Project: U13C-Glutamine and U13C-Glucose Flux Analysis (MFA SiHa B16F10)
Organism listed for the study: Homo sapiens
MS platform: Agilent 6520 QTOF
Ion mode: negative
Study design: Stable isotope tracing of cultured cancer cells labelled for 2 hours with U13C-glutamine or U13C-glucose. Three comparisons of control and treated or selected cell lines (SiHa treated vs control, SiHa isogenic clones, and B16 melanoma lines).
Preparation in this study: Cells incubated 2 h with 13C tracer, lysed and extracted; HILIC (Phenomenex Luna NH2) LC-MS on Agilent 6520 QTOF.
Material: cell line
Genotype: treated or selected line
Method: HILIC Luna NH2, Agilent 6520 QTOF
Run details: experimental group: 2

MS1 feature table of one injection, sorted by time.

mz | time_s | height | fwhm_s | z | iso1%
235.991 | 973 | 1.2e3 | 10 | - | -
314.963 | 974 | 3.0e3 | 9 | 1 | 35
316.973 | 974 | 1.8e3 | 11 | - | -
326.963 | 974 | 1.8e3 | 6 | - | -
669.130 | 974 | 1.6e3 | 19 | - | -
146.045 | 975 | 2.0e3 | 4 | - | -
567.040 | 976 | 1.2e3 | 10 | - | -
528.061 | 976 | 1.1e3 | 24 | - | -
254.967 | 977 | 2.9e3 | 11 | - | -
523.047 | 977 | 2.3e3 | 14 | 1 | 38
291.021 | 978 | 2.1e3 | 14 | - | -
253.914 | 979 | 2.9e3 | 12 | - | -
404.043 | 979 | 1.9e3 | 15 | - | -
525.053 | 979 | 1.8e3 | 12 | - | -
316.874 | 979 | 1.2e3 | 4 | - | -
275.896 | 979 | 1.1e3 | 12 | - | -
374.857 | 980 | 2.1e3 | 23 | - | -
335.887 | 980 | 1.6e3 | 7 | - | -
259.019 | 980 | 1.6e3 | 16 | - | -
545.034 | 980 | 1.3e3 | 7 | - | -
290.948 | 980 | 1.1e3 | 16 | - | -
156.944 | 981 | 3.0e3 | 5 | - | -
238.896 | 981 | 2.8e3 | 18 | - | -
218.907 | 981 | 1.6e3 | 16 | - | -
705.991 | 981 | 1.5e3 | 159 | - | -
158.939 | 981 | 1.5e3 | 20 | - | -
363.008 | 982 | 2.0e3 | 14 | - | -
390.834 | 982 | 1.6e3 | 7 | - | -
408.871 | 982 | 1.2e3 | 13 | - | -
296.916 | 982 | 1.1e3 | 10 | - | -
176.930 | 983 | 2.9e3 | 14 | - | -
352.858 | 983 | 2.4e3 | 33 | - | -
384.991 | 983 | 1.5e3 | 20 | - | -
426.880 | 983 | 1.5e3 | 13 | - | -
211.077 | 983 | 1.2e3 | 9 | - | -
348.904 | 984 | 3.5e3 | 14 | - | -
214.927 | 984 | 2.5e3 | 20 | - | -
270.929 | 984 | 2.3e3 | 12 | - | -
308.881 | 984 | 1.6e3 | 23 | - | -
293.894 | 984 | 1.3e3 | 22 | - | -
332.866 | 984 | 1.2e3 | 7 | - | -
350.847 | 985 | 2.2e3 | 23 | - | -
272.881 | 985 | 1.7e3 | 15 | - | -
257.924 | 985 | 1.1e3 | 28 | - | -
198.957 | 986 | 2.5e3 | 27 | - | -
287.952 | 986 | 2.0e3 | 11 | - | -
390.829 | 986 | 1.6e3 | 8 | - | -
264.027 | 986 | 1.4e3 | 9 | - | -
316.877 | 986 | 1.2e3 | 9 | - | -
314.890 | 987 | 3.5e3 | 25 | - | -
296.057 | 987 | 3.1e3 | 21 | - | -
290.870 | 987 | 2.8e3 | 21 | - | -
287.956 | 987 | 1.6e3 | 18 | - | -
265.147 | 988 | 3.2e3 | 63 | - | -
370.867 | 988 | 1.6e3 | 51 | - | -
354.045 | 988 | 1.6e3 | 14 | - | -
266.940 | 988 | 1.6e3 | 9 | - | -
177.039 | 988 | 1.5e3 | 11 | - | -
150.936 | 988 | 1.4e3 | 46 | - | -
338.892 | 988 | 1.4e3 | 26 | - | -
386.032 | 988 | 1.3e3 | 7 | - | -
338.065 | 988 | 1.2e3 | 11 | - | -
316.882 | 988 | 1.1e3 | 11 | - | -
145.014 | 989 | 1.2e3 | 9 | - | -
436.968 | 989 | 1.2e3 | 26 | - | -
146.035 | 989 | 1.1e3 | 14 | - | -
195.906 | 989 | 1.1e3 | 19 | - | -
305.049 | 989 | 1.1e3 | 5 | - | -
331.055 | 989 | 1.1e3 | 11 | - | -
330.056 | 990 | 1.9e3 | 14 | - | -
166.017 | 990 | 1.3e3 | 9 | - | -
88.989 | 990 | 1.2e3 | 6 | - | -
264.032 | 990 | 1.1e3 | 17 | - | -
323.029 | 991 | 2.4e3 | 20 | - | -
329.054 | 991 | 1.7e3 | 20 | - | -
325.028 | 991 | 1.6e3 | 16 | - | -
196.915 | 991 | 1.5e3 | 6 | - | -
147.022 | 991 | 1.1e3 | 14 | - | -
368.035 | 993 | 1.1e3 | 17 | - | -
254.897 | 996 | 1.8e3 | 9 | - | -
193.054 | 996 | 1.4e3 | 19 | - | -
196.996 | 996 | 1.3e3 | 10 | - | -
214.915 | 997 | 2.0e3 | 8 | - | -
271.097 | 997 | 1.5e3 | 41 | - | -
122.030 | 998 | 1.2e3 | 9 | - | -
587.303 | 999 | 1.2e3 | 9 | - | -
233.046 | 1000 | 2.0e3 | 14 | - | -
140.938 | 1000 | 1.4e3 | 42 | - | -
601.321 | 1000 | 1.3e3 | 16 | 1 | 50
285.047 | 1000 | 1.3e3 | 32 | - | -
237.872 | 1000 | 1.2e3 | 21 | - | -
316.874 | 1000 | 1.1e3 | 14 | - | -
310.898 | 1001 | 3.0e3 | 85 | - | -
240.874 | 1001 | 1.9e3 | 17 | - | -
254.903 | 1001 | 1.9e3 | 21 | - | -
238.889 | 1001 | 1.3e3 | 10 | - | -
146.029 | 1001 | 1.1e3 | 11 | - | -
432.264 | 1001 | 1.1e3 | 50 | - | -
244.905 | 1002 | 1.5e3 | 26 | - | -
983.000 | 1003 | 1.4e3 | 346 | - | -
198.961 | 1003 | 1.2e3 | 21 | - | -
293.892 | 1004 | 1.6e3 | 35 | - | -
196.992 | 1004 | 1.4e3 | 13 | - | -
587.307 | 1004 | 1.2e3 | 19 | - | -
247.046 | 1005 | 2.4e3 | 31 | 1 | 22
220.888 | 1005 | 2.2e3 | 21 | - | -
155.061 | 1005 | 1.1e3 | 35 | - | -
325.024 | 1007 | 1.3e3 | 18 | - | -
258.920 | 1008 | 3.1e3 | 42 | - | -
449.687 | 1008 | 1.3e3 | 30 | - | -
150.940 | 1009 | 1.5e3 | 43 | - | -
638.141 | 1010 | 1.9e3 | 20 | - | -
475.303 | 1010 | 1.1e3 | 73 | - | -
233.047 | 1011 | 1.9e3 | 14 | - | -
293.890 | 1011 | 1.4e3 | 32 | - | -
307.578 | 1011 | 1.3e3 | 13 | - | -
653.112 | 1011 | 1.3e3 | 23 | - | -
637.138 | 1012 | 2.6e3 | 20 | - | -
652.111 | 1012 | 1.4e3 | 14 | - | -
328.057 | 1012 | 1.3e3 | 10 | - | -
654.115 | 1012 | 1.2e3 | 22 | - | -
636.135 | 1013 | 2.6e3 | 20 | - | -
655.111 | 1013 | 1.7e3 | 20 | 1 | 61
673.088 | 1013 | 1.3e3 | 20 | 1 | 58
137.937 | 1013 | 1.2e3 | 30 | - | -
659.116 | 1013 | 1.1e3 | 16 | - | -
194.048 | 1013 | 1.1e3 | 17 | - | -
633.127 | 1014 | 3.1e3 | 22 | 1 | 63
255.236 | 1014 | 1.4e3 | 9 | - | -
639.146 | 1014 | 1.4e3 | 14 | - | -
405.157 | 1014 | 1.3e3 | 48 | - | -
193.057 | 1014 | 1.1e3 | 17 | - | -
651.105 | 1015 | 1.9e3 | 24 | - | -
212.911 | 1015 | 1.6e3 | 22 | - | -
649.100 | 1016 | 1.6e3 | 25 | - | -
306.572 | 1017 | 1.8e3 | 24 | - | -
176.930 | 1018 | 3.3e3 | 9 | - | -
305.065 | 1018 | 3.0e3 | 22 | - | -
158.945 | 1018 | 1.5e3 | 34 | - | -
272.092 | 1018 | 1.5e3 | 26 | - | -
305.571 | 1018 | 1.2e3 | 21 | - | -
316.871 | 1018 | 1.2e3 | 7 | - | -
449.184 | 1019 | 2.5e3 | 26 | 2 | 54
310.088 | 1019 | 2.2e3 | 22 | - | -
288.913 | 1019 | 1.7e3 | 15 | - | -
218.912 | 1019 | 1.6e3 | 18 | - | -
370.018 | 1019 | 1.1e3 | 18 | - | -
208.935 | 1020 | 2.6e3 | 22 | - | -
220.896 | 1020 | 2.0e3 | 8 | - | -
899.375 | 1020 | 1.9e3 | 30 | - | -
311.090 | 1020 | 1.7e3 | 22 | - | -
275.100 | 1020 | 1.2e3 | 13 | - | -
385.156 | 1021 | 2.8e3 | 14 | 2 | 39
175.948 | 1021 | 2.2e3 | 25 | - | -
276.891 | 1021 | 1.7e3 | 13 | - | -
158.942 | 1021 | 1.3e3 | 14 | - | -
335.897 | 1021 | 1.1e3 | 9 | - | -
514.948 | 1021 | 1.1e3 | 7 | - | -
309.086 | 1022 | 3.3e3 | 20 | - | -
236.905 | 1022 | 2.3e3 | 14 | - | -
658.229 | 1022 | 1.7e3 | 11 | 1 | 39
394.834 | 1022 | 1.5e3 | 13 | - | -
271.100 | 1022 | 1.3e3 | 28 | - | -
278.875 | 1022 | 1.2e3 | 12 | - | -
240.891 | 1022 | 1.2e3 | 7 | - | -
432.820 | 1023 | 1.2e3 | 22 | - | -
177.897 | 1023 | 1.2e3 | 12 | - | -
396.857 | 1024 | 2.5e3 | 29 | - | -
118.952 | 1024 | 2.5e3 | 16 | - | -
390.859 | 1024 | 2.3e3 | 9 | - | -
96.970 | 1024 | 2.1e3 | 21 | - | -
254.908 | 1024 | 2.0e3 | 10 | - | -
354.855 | 1024 | 1.8e3 | 15 | - | -
436.968 | 1024 | 1.7e3 | 11 | - | -
412.823 | 1024 | 1.5e3 | 25 | - | -
178.973 | 1024 | 1.3e3 | 24 | - | -
398.851 | 1024 | 1.3e3 | 17 | - | -
330.895 | 1025 | 3.2e3 | 13 | 1 | 19
334.868 | 1025 | 2.7e3 | 27 | - | -
291.032 | 1025 | 2.2e3 | 19 | - | -
398.845 | 1025 | 1.2e3 | 11 | - | -
198.921 | 1026 | 3.5e3 | 10 | - | -
372.857 | 1026 | 2.5e3 | 12 | 1 | 18
338.889 | 1026 | 2.4e3 | 31 | - | -
220.893 | 1026 | 1.7e3 | 8 | - | -
290.880 | 1026 | 1.5e3 | 31 | - | -
316.877 | 1026 | 1.5e3 | 10 | - | -
271.096 | 1026 | 1.4e3 | 8 | - | -
200.902 | 1026 | 1.1e3 | 24 | - | -
374.846 | 1027 | 1.7e3 | 20 | - | -
376.848 | 1027 | 1.5e3 | 28 | - | -
392.834 | 1028 | 1.7e3 | 22 | - | -
271.591 | 1028 | 1.6e3 | 12 | - | -
332.859 | 1028 | 1.6e3 | 17 | - | -
316.872 | 1028 | 1.2e3 | 5 | - | -
261.072 | 1028 | 1.1e3 | 14 | - | -
134.926 | 1029 | 1.4e3 | 31 | - | -
298.881 | 1029 | 1.2e3 | 12 | - | -
276.887 | 1030 | 1.6e3 | 13 | - | -
290.874 | 1030 | 1.3e3 | 9 | - | -
394.838 | 1030 | 1.1e3 | 11 | - | -
410.818 | 1030 | 1.1e3 | 26 | - | -
230.912 | 1031 | 1.4e3 | 19 | - | -
479.137 | 1031 | 1.2e3 | 19 | - | -
240.888 | 1031 | 1.1e3 | 20 | - | -
392.827 | 1032 | 1.4e3 | 9 | - | -
285.094 | 1032 | 1.2e3 | 6 | - | -
276.882 | 1034 | 1.5e3 | 10 | - | -
212.908 | 1035 | 1.9e3 | 18 | - | -
310.989 | 1036 | 2.8e3 | 7 | - | -
275.881 | 1036 | 1.2e3 | 7 | - | -
332.854 | 1037 | 2.1e3 | 25 | - | -
428.835 | 1037 | 1.7e3 | 37 | - | -
118.944 | 1038 | 1.4e3 | 9 | - | -
178.896 | 1039 | 2.6e3 | 23 | - | -
134.895 | 1040 | 2.1e3 | 16 | - | -
238.898 | 1040 | 1.2e3 | 14 | - | -
197.906 | 1041 | 1.7e3 | 26 | - | -
154.884 | 1041 | 1.2e3 | 9 | - | -
244.906 | 1041 | 1.1e3 | 18 | - | -
254.958 | 1042 | 2.5e3 | 167 | - | -
236.950 | 1042 | 1.4e3 | 20 | - | -
316.881 | 1042 | 1.3e3 | 13 | - | -
275.104 | 1042 | 1.1e3 | 20 | - | -
303.084 | 1043 | 1.8e3 | 18 | - | -
193.909 | 1043 | 1.2e3 | 18 | - | -
271.882 | 1044 | 1.1e3 | 40 | - | -
140.938 | 1046 | 1.6e3 | 54 | - | -
118.929 | 1046 | 1.1e3 | 14 | - | -
367.068 | 1046 | 1.1e3 | 18 | - | -
351.860 | 1047 | 2.3e3 | 31 | - | -
193.054 | 1047 | 1.1e3 | 28 | - | -
236.867 | 1050 | 1.4e3 | 21 | - | -
271.094 | 1050 | 1.1e3 | 9 | - | -
186.974 | 1051 | 1.7e3 | 53 | - | -
370.855 | 1052 | 1.2e3 | 11 | - | -
188.937 | 1054 | 2.5e3 | 47 | - | -
335.901 | 1055 | 1.3e3 | 53 | - | -
459.308 | 1055 | 1.2e3 | 34 | - | -
338.895 | 1055 | 1.2e3 | 10 | - | -
257.924 | 1055 | 1.1e3 | 32 | - | -
254.894 | 1057 | 2.4e3 | 59 | - | -
233.048 | 1057 | 1.7e3 | 14 | - | -
235.183 | 1057 | 1.1e3 | 8 | - | -
449.288 | 1058 | 1.5e3 | 91 | - | -
263.007 | 1059 | 1.9e3 | 20 | - | -
265.149 | 1060 | 1.6e3 | 23 | - | -
461.290 | 1060 | 1.1e3 | 57 | - | -
286.911 | 1061 | 2.0e3 | 43 | - | -
310.989 | 1061 | 1.1e3 | 6 | - | -
150.942 | 1064 | 2.0e3 | 69 | - | -
253.021 | 1064 | 1.8e3 | 32 | - | -
211.078 | 1064 | 1.2e3 | 51 | - | -
348.853 | 1064 | 1.1e3 | 16 | - | -
235.180 | 1064 | 1.1e3 | 22 | - | -
248.870 | 1065 | 2.1e3 | 38 | - | -
294.887 | 1065 | 2.0e3 | 34 | - | -
247.048 | 1065 | 1.2e3 | 12 | - | -
307.077 | 1065 | 1.2e3 | 8 | - | -
473.291 | 1065 | 1.1e3 | 11 | - | -
234.922 | 1066 | 3.3e3 | 22 | - | -
233.045 | 1066 | 1.8e3 | 12 | - | -
308.836 | 1066 | 1.4e3 | 29 | - | -
146.029 | 1066 | 1.2e3 | 57 | - | -
260.879 | 1066 | 1.1e3 | 12 | - | -
422.091 | 1067 | 1.7e3 | 17 | - | -
370.863 | 1067 | 1.5e3 | 23 | - | -
196.991 | 1067 | 1.4e3 | 20 | - | -
157.123 | 1068 | 1.1e3 | 126 | - | -
254.957 | 1069 | 2.5e3 | 9 | - | -
270.930 | 1069 | 2.3e3 | 28 | - | -
285.099 | 1069 | 1.4e3 | 12 | - | -
330.893 | 1069 | 1.3e3 | 8 | - | -
263.010 | 1070 | 2.4e3 | 25 | - | -
452.097 | 1070 | 1.4e3 | 21 | - | -
285.046 | 1070 | 1.2e3 | 13 | - | -
236.862 | 1071 | 1.8e3 | 8 | - | -
155.060 | 1072 | 1.1e3 | 11 | - | -
271.098 | 1073 | 1.5e3 | 46 | - | -
303.020 | 1073 | 1.3e3 | 13 | - | -
214.908 | 1074 | 2.0e3 | 9 | - | -
999.921 | 1074 | 1.3e3 | 30 | - | -
238.898 | 1074 | 1.2e3 | 56 | - | -
205.037 | 1075 | 2.3e3 | 12 | - | -
216.920 | 1075 | 1.4e3 | 14 | - | -
230.858 | 1075 | 1.3e3 | 19 | - | -
281.038 | 1077 | 2.6e3 | 21 | - | -
147.030 | 1077 | 1.3e3 | 23 | - | -
303.014 | 1077 | 1.3e3 | 10 | - | -
192.951 | 1078 | 1.9e3 | 11 | - | -
295.994 | 1079 | 2.2e3 | 7 | - | -
297.001 | 1080 | 2.8e3 | 22 | - | -
285.045 | 1080 | 1.2e3 | 30 | - | -
115.023 | 1081 | 2.9e3 | 20 | - | -
298.005 | 1081 | 1.5e3 | 15 | - | -
402.994 | 1081 | 1.3e3 | 24 | - | -
294.994 | 1082 | 3.5e3 | 19 | - | -
112.013 | 1082 | 3.3e3 | 20 | - | -
585.046 | 1082 | 3.2e3 | 22 | 1 | 22
590.063 | 1082 | 1.9e3 | 21 | - | -
132.029 | 1082 | 1.5e3 | 25 | - | -
131.027 | 1082 | 1.4e3 | 21 | - | -
212.999 | 1082 | 1.3e3 | 22 | - | -
87.010 | 1082 | 1.2e3 | 14 | - | -
230.982 | 1082 | 1.1e3 | 19 | - | -
228.975 | 1083 | 1.3e3 | 14 | - | -
116.026 | 1084 | 1.1e3 | 24 | - | -
299.009 | 1086 | 1.3e3 | 20 | - | -
129.020 | 1087 | 2.6e3 | 27 | - | -
254.897 | 1087 | 2.2e3 | 10 | - | -
335.904 | 1087 | 1.6e3 | 40 | - | -
370.858 | 1087 | 1.5e3 | 13 | - | -
270.925 | 1088 | 2.2e3 | 9 | - | -
285.096 | 1089 | 1.2e3 | 19 | - | -
130.023 | 1089 | 1.1e3 | 31 | - | -
236.866 | 1090 | 2.0e3 | 36 | - | -
188.936 | 1093 | 1.7e3 | 57 | - | -
332.866 | 1093 | 1.3e3 | 9 | - | -
233.043 | 1094 | 1.4e3 | 6 | - | -
332.858 | 1094 | 1.4e3 | 20 | - | -
192.952 | 1098 | 2.1e3 | 13 | - | -
187.995 | 1100 | 1.1e3 | 23 | - | -
233.044 | 1101 | 1.8e3 | 27 | - | -
190.899 | 1101 | 1.1e3 | 35 | - | -
330.898 | 1102 | 1.5e3 | 7 | - | -
265.149 | 1102 | 1.1e3 | 46 | - | -
192.949 | 1103 | 2.0e3 | 16 | - | -
253.021 | 1103 | 1.8e3 | 118 | - | -
312.886 | 1104 | 1.1e3 | 14 | - | -
198.908 | 1105 | 1.1e3 | 20 | - | -
473.288 | 1105 | 1.1e3 | 127 | - | -
285.049 | 1106 | 1.3e3 | 9 | - | -
442.136 | 1106 | 1.1e3 | 6 | - | -
326.847 | 1107 | 1.1e3 | 22 | - | -
478.086 | 1108 | 1.4e3 | 19 | - | -
219.563 | 1109 | 2.5e3 | 20 | - | -
275.106 | 1109 | 1.4e3 | 72 | - | -
248.870 | 1110 | 2.9e3 | 47 | 1 | 13
462.113 | 1110 | 1.4e3 | 22 | 1 | 31
288.908 | 1110 | 1.4e3 | 28 | - | -
402.011 | 1111 | 1.5e3 | 20 | - | -
312.891 | 1111 | 1.1e3 | 6 | - | -
230.861 | 1112 | 1.6e3 | 28 | - | -
332.857 | 1112 | 1.6e3 | 14 | - | -
247.048 | 1112 | 1.2e3 | 53 | - | -
308.837 | 1113 | 1.7e3 | 45 | - | -
478.090 | 1113 | 1.1e3 | 26 | - | -
270.930 | 1114 | 2.4e3 | 19 | - | -
397.865 | 1114 | 1.2e3 | 27 | - | -
220.063 | 1114 | 1.2e3 | 11 | - | -
330.900 | 1115 | 1.6e3 | 15 | - | -
196.909 | 1116 | 3.5e3 | 44 | - | -
348.846 | 1117 | 1.2e3 | 14 | - | -
271.882 | 1117 | 1.2e3 | 19 | - | -
238.899 | 1117 | 1.2e3 | 11 | - | -
192.069 | 1117 | 1.2e3 | 40 | - | -
332.864 | 1118 | 1.2e3 | 11 | - | -
330.844 | 1120 | 1.1e3 | 21 | - | -
150.942 | 1121 | 2.2e3 | 18 | - | -
440.873 | 1121 | 1.4e3 | 17 | - | -
407.017 | 1123 | 1.3e3 | 16 | - | -
410.019 | 1124 | 2.3e3 | 22 | - | -
271.098 | 1124 | 1.4e3 | 47 | - | -
271.878 | 1124 | 1.1e3 | 11 | - | -
235.181 | 1124 | 1.1e3 | 82 | - | -
177.037 | 1125 | 1.3e3 | 15 | - | -
407.009 | 1125 | 1.2e3 | 12 | - | -
312.989 | 1125 | 1.1e3 | 14 | - | -
192.950 | 1126 | 2.1e3 | 32 | - | -
259.921 | 1126 | 1.5e3 | 62 | - | -
312.885 | 1126 | 1.4e3 | 13 | - | -
411.022 | 1126 | 1.3e3 | 21 | - | -
146.029 | 1126 | 1.1e3 | 16 | - | -
248.870 | 1127 | 2.8e3 | 104 | - | -
254.901 | 1127 | 2.4e3 | 26 | - | -
196.993 | 1127 | 1.6e3 | 60 | - | -
445.969 | 1127 | 1.1e3 | 12 | - | -
273.886 | 1128 | 1.6e3 | 17 | - | -
332.862 | 1128 | 1.2e3 | 21 | - | -
432.263 | 1128 | 1.1e3 | 84 | - | -
285.099 | 1129 | 1.4e3 | 43 | - | -
94.981 | 1130 | 2.5e3 | 192 | - | -
236.865 | 1130 | 2.0e3 | 27 | - | -
430.025 | 1130 | 1.7e3 | 9 | - | -
275.108 | 1130 | 1.2e3 | 13 | - | -
468.994 | 1131 | 1.7e3 | 21 | - | -
288.911 | 1131 | 1.2e3 | 14 | - | -
448.003 | 1132 | 2.9e3 | 18 | - | -
254.893 | 1132 | 2.1e3 | 13 | - | -
453.020 | 1132 | 2.0e3 | 20 | - | -
397.866 | 1132 | 1.2e3 | 8 | - | -
380.903 | 1132 | 1.1e3 | 66 | - | -
463.978 | 1133 | 2.9e3 | 18 | 1 | 19
247.045 | 1133 | 1.3e3 | 15 | - | -
271.882 | 1133 | 1.2e3 | 20 | - | -
150.944 | 1134 | 1.9e3 | 28 | - | -
193.044 | 1134 | 1.1e3 | 6 | - | -
398.863 | 1134 | 1.1e3 | 17 | - | -
430.032 | 1135 | 1.4e3 | 10 | - | -
325.020 | 1135 | 1.1e3 | 49 | - | -
